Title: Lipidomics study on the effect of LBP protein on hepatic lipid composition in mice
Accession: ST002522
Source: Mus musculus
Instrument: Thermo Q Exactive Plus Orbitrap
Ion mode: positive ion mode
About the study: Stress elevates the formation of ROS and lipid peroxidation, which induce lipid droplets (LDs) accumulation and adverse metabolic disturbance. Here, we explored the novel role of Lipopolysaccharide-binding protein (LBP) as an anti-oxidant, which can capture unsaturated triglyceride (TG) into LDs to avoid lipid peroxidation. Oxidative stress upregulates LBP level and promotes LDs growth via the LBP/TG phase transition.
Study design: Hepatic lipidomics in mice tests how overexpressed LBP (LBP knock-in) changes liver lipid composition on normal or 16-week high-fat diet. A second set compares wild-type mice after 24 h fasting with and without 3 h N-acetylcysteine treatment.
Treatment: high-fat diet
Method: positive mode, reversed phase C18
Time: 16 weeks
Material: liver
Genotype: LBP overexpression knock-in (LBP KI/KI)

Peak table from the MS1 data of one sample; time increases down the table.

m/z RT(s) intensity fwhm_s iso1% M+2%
740.526 563 5.3e7 7 48 12
762.507 563 1.0e7 7 45 -
810.505 567 2.8e6 7 49 -
766.541 568 6.5e7 5 48 13
788.522 568 1.1e7 7 49 13
796.588 568 5.4e6 5 49 -
830.570 570 8.7e6 7 53 -
906.610 570 7.5e6 7 48 16
629.553 570 6.1e6 7 44 11
889.583 570 2.8e6 7 48 17
808.587 571 4.9e7 7 50 -
911.565 571 3.5e6 7 51 17
784.588 573 2.6e8 7 49 13
806.570 573 3.9e7 7 53 -
822.544 573 4.8e6 7 51 17
874.558 574 3.7e6 7 58 15
716.526 575 1.1e7 7 45 11
746.573 575 4.8e6 6 42 12
810.604 578 2.3e7 8 51 13
796.588 580 9.8e6 7 52 14
832.586 580 5.8e6 8 50 -
742.542 581 1.3e7 5 48 12
764.524 581 3.3e6 5 45 -
766.542 591 7.1e6 7 47 -
772.589 592 6.5e6 7 48 13
834.604 593 2.4e8 7 54 15
856.586 593 3.9e7 7 55 15
810.604 593 1.2e7 5 49 16
872.560 593 4.9e6 7 52 24
924.574 593 4.5e6 7 59 16
208.648 593 2.7e6 7 15 -
857.088 593 2.7e6 7 23 -
724.531 596 4.7e6 7 46 11
734.573 604 7.2e7 7 44 11
756.555 604 1.3e7 7 45 -
824.542 604 3.0e6 7 40 14
731.610 607 9.8e6 6 47 12
753.592 607 2.7e6 5 42 -
610.187 608 1.7e8 6 57 42
850.557 608 6.5e6 6 48 -
798.604 608 3.1e6 6 47 -
782.570 610 6.6e7 6 48 12
783.071 610 7.1e6 5 - -
1542.149 610 5.8e6 5 124 54
798.543 610 5.6e6 5 46 18
1162.361 610 4.1e6 5 139 -
771.578 610 3.1e6 5 69 -
760.588 611 9.4e8 6 47 13
1520.167 611 2.0e7 5 95 50
1592.166 612 3.2e6 6 98 49
792.557 613 5.0e7 6 46 14
1570.183 613 1.9e7 6 92 53
1602.151 613 4.0e6 5 103 68
810.603 615 1.0e9 6 51 14
1620.199 615 2.1e7 5 102 55
836.619 615 1.8e7 6 59 19
202.647 615 1.1e7 6 15 -
202.654 615 7.1e6 6 13 -
202.898 615 5.3e6 6 - -
202.904 615 3.3e6 6 - -
1642.181 615 3.3e6 6 105 63
832.585 616 4.8e7 9 49 14
848.560 616 4.8e6 8 46 -
833.087 616 3.8e6 8 27 -
814.538 616 3.3e6 10 54 -
900.573 617 3.8e6 6 58 -
494.568 620 8.0e6 7 41 -
560.504 622 4.4e6 7 36 -
538.522 622 2.9e6 7 39 -
786.604 627 5.6e8 6 48 14
808.586 627 6.2e7 8 50 -
663.457 627 2.3e7 6 47 11
764.578 627 1.6e7 6 56 15
750.562 627 1.1e7 6 53 16
1572.200 627 7.9e6 5 98 49
876.574 627 6.9e6 9 53 16
824.560 627 5.6e6 9 52 21
809.087 627 5.5e6 6 27 -
1594.181 627 5.1e6 5 111 63
813.622 627 4.7e6 8 22 -
1201.385 627 3.5e6 5 140 -
708.515 628 1.4e7 6 55 14
680.484 628 1.0e7 6 49 11
685.439 629 3.2e6 8 50 10
718.542 632 6.3e6 8 43 12
613.483 632 2.7e6 5 47 -
768.557 634 2.5e8 6 48 13
790.538 634 2.8e7 8 49 13
1536.105 634 1.4e7 6 95 50
1558.087 634 5.0e6 6 108 59
794.573 636 2.9e6 7 59 23
812.521 637 3.8e6 10 44 -
639.499 640 6.5e6 6 45 10
634.544 640 3.4e6 7 44 11
858.602 641 3.2e6 8 54 19
836.618 643 1.5e7 7 47 17
812.620 644 1.4e8 6 51 15
834.602 644 3.1e7 6 53 -
850.576 644 3.7e6 6 51 19
902.590 644 3.5e6 7 58 18
774.604 645 3.9e6 7 52 13
1456.894 645 3.6e6 7 80 34
1478.876 645 3.2e6 7 78 32
744.557 647 2.4e7 6 45 12
766.539 647 5.7e6 7 41 -
824.620 650 3.4e6 7 53 14
663.499 655 2.5e7 7 45 12
658.544 655 1.7e7 6 46 12
679.473 655 6.7e6 7 48 15
689.515 658 4.9e6 7 46 12
684.560 658 3.0e6 7 52 -
794.574 661 3.0e6 7 50 14
770.574 663 5.4e6 7 48 12
838.636 663 4.0e6 7 52 17
812.620 666 3.8e6 8 50 13
684.207 668 1.7e8 7 67 53
752.563 669 5.2e6 7 44 9
876.805 673 1.2e7 4 56 28
852.806 673 2.9e6 6 - -
762.605 676 1.2e7 7 48 12
639.499 677 1.0e7 6 45 10
634.544 677 5.0e6 7 42 10
785.657 677 4.5e6 7 52 13
655.474 677 2.9e6 6 46 15
759.641 680 1.2e7 7 49 12
665.515 680 6.2e6 8 46 13
781.624 680 4.4e6 7 50 13
660.560 680 4.1e6 8 44 16
788.620 681 1.1e8 7 50 13
810.602 681 2.7e7 7 50 14
878.590 681 2.9e6 8 52 14
838.636 684 3.8e6 7 52 16
811.672 685 2.7e6 7 51 14
814.636 688 4.6e6 8 51 15
522.600 691 6.5e6 7 40 8
615.499 694 4.0e7 7 40 9
610.544 694 1.5e7 5 41 9
631.473 694 6.5e6 7 42 13
641.515 698 3.6e7 5 43 10
636.560 698 2.0e7 5 44 10
657.489 698 7.3e6 7 43 13
746.574 702 4.5e6 8 45 11
876.806 707 2.7e6 4 59 27
667.531 713 2.9e6 7 43 10
758.226 731 1.5e8 7 74 60
785.236 731 6.1e6 7 67 45
813.688 745 2.3e7 7 53 15
835.670 745 9.0e6 7 52 15
667.531 748 8.7e6 6 45 12
662.575 748 5.2e6 6 45 11
787.672 749 4.9e7 7 51 14
617.514 749 4.6e7 7 41 10
612.559 749 1.0e7 7 41 10
633.489 749 5.5e6 7 39 12
1212.039 749 3.9e6 6 84 39
809.654 751 1.4e7 7 52 13
643.530 753 4.0e7 5 44 10
638.575 753 1.6e7 7 44 10
659.505 753 6.3e6 7 41 12
801.689 783 7.8e6 7 51 13
832.244 788 1.1e8 5 82 69
859.255 788 7.5e6 7 83 63
508.548 798 5.8e6 5 39 7
647.463 805 8.6e6 7 46 11
815.704 815 1.1e7 7 53 15
837.687 815 3.4e6 7 54 13
645.547 816 3.0e6 7 45 11
670.615 829 7.9e6 7 48 11
648.633 829 5.1e6 7 48 10
644.599 833 1.1e7 7 46 10
622.617 833 7.0e6 7 45 10
604.606 833 3.3e6 7 42 9
906.264 835 9.6e7 5 88 79
933.274 835 6.0e6 8 90 74
269.228 846 2.8e7 5 22 2
658.615 863 3.0e6 7 46 10
536.579 864 4.1e6 7 40 8
980.283 877 9.8e7 6 96 91
1008.295 877 6.7e6 7 84 57
1007.294 877 6.6e6 7 - -
672.631 891 4.8e6 6 48 11
650.649 891 3.5e6 6 48 11
876.805 893 4.7e7 5 56 29
874.791 893 3.2e7 6 - -
852.805 893 1.2e7 5 54 -
850.789 893 1.1e7 5 54 -
824.775 893 7.1e6 5 56 -
880.835 893 6.9e6 5 53 -
890.783 893 3.8e6 6 56 -
881.760 893 3.0e6 6 - -
817.614 898 1.1e7 7 58 17
812.659 898 1.0e7 7 61 18
795.633 898 3.9e6 7 62 21
840.691 898 3.0e6 7 62 20
269.228 908 3.5e6 6 21 -
1054.302 911 9.8e7 5 102 99
1082.315 911 5.2e6 7 100 64
1081.313 911 4.6e6 8 - -
1467.011 926 8.3e6 5 89 45
599.506 926 6.7e6 8 44 9
